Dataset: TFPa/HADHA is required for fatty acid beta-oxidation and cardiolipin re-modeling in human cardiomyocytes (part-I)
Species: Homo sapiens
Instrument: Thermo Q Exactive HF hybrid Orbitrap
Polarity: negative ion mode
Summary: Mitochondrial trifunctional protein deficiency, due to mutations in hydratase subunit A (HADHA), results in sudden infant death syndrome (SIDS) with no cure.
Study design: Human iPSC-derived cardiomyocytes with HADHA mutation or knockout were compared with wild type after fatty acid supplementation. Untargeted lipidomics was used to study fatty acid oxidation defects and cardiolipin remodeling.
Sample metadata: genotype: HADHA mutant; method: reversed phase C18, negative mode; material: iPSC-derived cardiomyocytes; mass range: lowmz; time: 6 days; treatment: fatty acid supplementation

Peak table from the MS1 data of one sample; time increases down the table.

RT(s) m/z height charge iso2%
285 220.0197 4.5e5 - -
285 159.9779 3.6e5 - -
285 681.5088 3.4e5 1 34
285 101.6214 3.2e5 - -
285 465.3280 2.7e5 - -
285 849.5835 2.7e5 - -
285 445.3536 1.9e5 - -
286 767.5219 3.6e5 - -
286 298.1299 3.2e5 - -
286 768.5179 3.2e5 - -
286 144.0556 2.9e5 - -
286 126.3438 1.2e5 - -
286 136.8905 9.2e5 - -
286 122.9683 4.1e5 - -
286 316.1040 4.0e5 - -
286 135.8936 3.8e5 - -
286 766.5155 3.8e5 - -
286 164.0456 2.6e5 - -
286 132.8991 2.0e5 - -
286 619.4628 1.5e5 - -
286 533.4066 1.1e5 - -
287 212.1324 7.9e5 - -
287 106.0398 3.8e5 - -
287 302.0885 2.7e5 - -
287 577.4149 2.4e5 - -
287 114.9350 2.2e5 - -
287 122.0347 2.0e5 - -
287 764.5175 2.0e5 - -
287 255.0727 1.5e5 - -
287 793.5364 1.4e5 - -
287 226.0902 1.1e5 - -
287 344.1354 9.8e5 1 -
287 450.3150 3.9e5 - -
287 118.0398 3.9e5 - -
287 778.5531 3.4e5 - -
287 858.5504 3.0e5 1 -
287 212.0933 2.2e5 - -
287 159.0665 1.9e5 - -
287 157.0509 1.8e5 - -
287 420.3227 1.4e5 - -
287 824.5826 1.4e5 - -
287 155.0703 1.4e5 - -
287 272.0961 1.3e5 - -
288 120.0555 4.5e5 - -
288 145.0508 1.5e5 - -
288 208.3503 1.4e5 - -
288 494.3605 1.3e5 - -
288 212.0518 1.4e5 - -
289 908.5645 1.6e5 - -
289 212.0966 1.5e5 - -
289 178.0613 1.3e5 - -
289 212.0169 8.0e5 - -
289 211.2280 2.1e5 - -
289 816.5333 1.9e5 - -
289 212.9259 1.9e5 - -
289 171.0664 1.2e5 - -
289 212.0899 4.6e5 - -
289 171.1381 1.4e5 - -
290 212.1287 6.9e5 - -
290 763.5982 6.5e5 1 6
290 210.1442 2.3e5 - -
290 922.5799 1.8e5 - -
290 969.5698 1.2e5 - -
290 554.4786 1.1e5 - -
290 568.4950 1.9e5 1 -
290 114.9350 1.8e5 - -
290 749.5825 1.2e5 - -
291 766.5405 1.5e5 - -
291 221.8915 4.2e5 2 -
291 221.8984 2.4e5 - -
291 212.0556 2.2e5 - -
291 222.1425 2.0e5 - -
292 239.0952 1.4e5 - -
293 837.5501 7.1e5 - -
293 788.5237 6.2e5 1 -
293 212.0141 3.9e5 - -
293 793.5707 2.0e5 - -
293 208.3530 1.4e5 - -
293 758.5793 2.3e5 1 -
293 304.2482 1.5e5 - -
294 481.3308 1.9e5 - -
294 701.5144 1.7e5 - -
294 794.5343 1.6e5 - -
295 212.0589 3.9e5 - -
295 742.5408 2.3e5 1 -
295 760.5142 2.0e5 1 -
295 688.4931 3.7e5 1 -
295 204.1442 2.8e5 - -
295 793.5364 1.4e5 - -
295 204.3952 1.3e5 - -
295 722.5126 1.2e5 - -
295 761.5832 1.2e5 - -
296 775.5977 3.7e5 1 -
296 580.4949 2.5e5 - -
296 304.2442 1.8e5 - -
296 792.5324 1.7e5 - -
296 204.1501 1.4e5 - -
296 594.5110 5.1e5 1 -
296 762.5305 4.2e5 1 -
296 215.8989 1.5e5 - -
296 772.5301 1.4e5 1 -
296 570.4664 1.2e5 - -
297 212.1284 5.8e5 - -
297 898.5804 1.7e5 1 -
297 212.0966 1.5e5 - -
297 892.6092 2.7e5 1 -
297 827.5668 2.0e5 - -
297 178.0613 1.4e5 - -
297 117.0446 1.4e5 - -
297 884.5641 1.2e5 - -
298 796.5512 1.8e5 1 -
298 369.2410 1.5e5 - -
299 873.5878 3.2e5 1 -
299 901.5827 2.8e5 1 -
299 135.8937 1.6e5 - -
299 394.2628 1.6e5 - -
299 673.4818 1.5e5 - -
299 413.3638 1.4e5 - -
299 734.5138 1.1e5 - -
299 619.4621 1.5e5 - -
301 211.2299 1.9e5 - -
301 212.9244 1.7e5 - -
301 352.2129 1.2e5 - -
301 105.0445 1.2e5 - -
301 297.2435 1.1e5 - -
302 165.0399 1.0e6 - -
302 212.0181 8.2e5 1 -
302 187.3836 3.5e5 - -
302 297.0470 1.7e5 - -
302 187.3889 1.7e5 - -
302 241.0561 1.2e5 - -
302 212.1287 7.6e5 - -
302 223.0278 3.7e5 - -
302 951.2356 1.7e5 1 -
302 846.5285 1.6e5 - -
302 240.0589 1.6e5 - -
302 187.6346 1.4e5 - -
302 191.1312 1.2e5 - -
302 212.0158 6.2e5 1 -
302 507.4894 2.8e5 1 -
302 143.0352 1.2e5 - -
303 543.4664 3.7e5 1 40
303 272.0961 1.5e5 - -
304 142.0192 2.3e5 - -
304 135.0347 1.9e5 - -
304 393.2845 1.7e5 - -
304 570.4855 7.4e5 1 -
304 667.4729 3.3e5 1 -
304 114.9350 2.6e5 - -
304 208.3531 1.6e5 - -
305 810.5670 8.4e5 1 -
305 696.4982 2.4e5 1 -
305 521.3850 1.5e5 - -
305 875.4765 2.3e5 1 -
305 341.1276 1.4e5 - -
306 804.5763 4.3e5 1 -
306 863.5657 3.2e5 - -
306 197.1363 3.0e5 - -
306 102.9307 2.1e5 - -
306 122.0347 1.7e5 - -
306 197.1421 1.6e5 - -
306 116.9196 1.5e5 - -
306 508.3501 1.5e5 - -
306 915.5972 1.3e5 - -
307 826.5577 1.0e6 1 -
307 367.2440 1.0e6 1 33
307 394.2629 9.8e5 1 -
307 802.5620 8.2e5 1 -
307 159.9746 7.3e5 1 -
307 135.8936 6.2e5 - -
307 101.9325 6.1e5 - -
307 139.0059 6.0e5 - -
307 116.9273 4.4e5 - -
307 810.5279 4.3e5 1 -
307 489.3951 4.0e5 1 -
307 122.9682 3.6e5 - -
307 888.4715 2.9e5 - -
307 156.9800 2.9e5 - -
307 137.8906 2.5e5 - -
307 269.2486 2.0e5 - -
307 786.5308 1.9e5 1 -
307 311.1688 1.8e5 - -
307 840.4494 1.8e5 - -
307 197.3872 1.5e5 - -
307 156.0557 1.5e5 - -
307 123.9009 1.3e5 - -
307 760.5190 1.3e5 - -
307 798.5657 1.3e5 - -
307 132.8990 3.1e5 - -
307 508.3758 2.0e5 - -
307 212.9272 1.8e5 - -
307 116.9332 1.7e5 - -
307 473.2827 1.6e5 - -
307 865.5777 1.2e5 - -
308 212.0146 5.0e5 - -
308 899.6038 4.0e5 1 -
308 116.0242 2.0e5 - -
308 107.0238 1.6e5 - -
308 734.5138 1.5e5 - -
308 822.5281 1.3e5 - -
